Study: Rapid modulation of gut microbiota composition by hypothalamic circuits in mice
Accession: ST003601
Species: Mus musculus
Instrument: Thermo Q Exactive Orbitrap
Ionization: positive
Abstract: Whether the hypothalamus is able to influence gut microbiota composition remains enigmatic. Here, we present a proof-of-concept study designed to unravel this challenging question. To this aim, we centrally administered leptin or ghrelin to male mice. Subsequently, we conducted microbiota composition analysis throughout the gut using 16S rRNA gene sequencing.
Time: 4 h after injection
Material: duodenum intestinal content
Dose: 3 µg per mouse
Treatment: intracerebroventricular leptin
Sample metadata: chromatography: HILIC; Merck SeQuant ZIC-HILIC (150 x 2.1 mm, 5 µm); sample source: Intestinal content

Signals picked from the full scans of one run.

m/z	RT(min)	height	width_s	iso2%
360.2739	7.06	5.8e5	23	-
530.2777	7.06	4.8e5	13	-
100.1120	7.06	4.5e5	23	-
74.0601	7.06	3.2e5	78	-
120.0807	7.06	3.0e5	39	-
310.1466	7.06	2.8e5	19	-
167.1542	7.06	2.2e5	16	-
370.2218	7.06	2.2e5	13	-
135.0916	7.06	1.9e5	13	-
414.2344	7.06	1.8e5	26	-
156.0654	7.06	9.3e4	16	-
182.0810	7.06	4.1e4	19	-
111.0917	7.06	3.8e4	29	-
358.2219	7.12	1.2e6	13	-
346.2220	7.12	1.2e6	16	-
203.1389	7.12	1.1e6	23	-
72.0808	7.12	7.3e5	16	-
626.3498	7.12	3.2e5	13	-
70.0651	7.12	2.8e5	13	-
455.3222	7.12	2.4e5	13	-
302.1959	7.12	2.2e5	23	-
428.2499	7.12	2.2e5	13	-
61.0286	7.12	1.6e5	29	-
172.1331	7.12	1.5e5	19	-
213.1595	7.12	1.4e5	26	-
359.1921	7.12	1.4e5	23	-
83.0544	7.12	1.4e5	42	-
541.2974	7.12	1.1e5	13	-
400.2689	7.12	1.1e5	23	-
83.0510	7.12	9.5e4	39	-
185.1647	7.12	8.5e4	58	-
377.3239	7.12	7.3e4	183	-
83.0481	7.12	7.1e4	52	-
127.0502	7.12	6.9e4	58	-
202.0896	7.12	6.4e4	32	-
471.2558	7.12	6.2e4	29	-
159.1239	7.12	5.7e4	16	-
521.5119	7.12	5.0e4	101	-
239.1487	7.12	4.3e4	29	-
136.0756	7.12	4.1e4	19	-
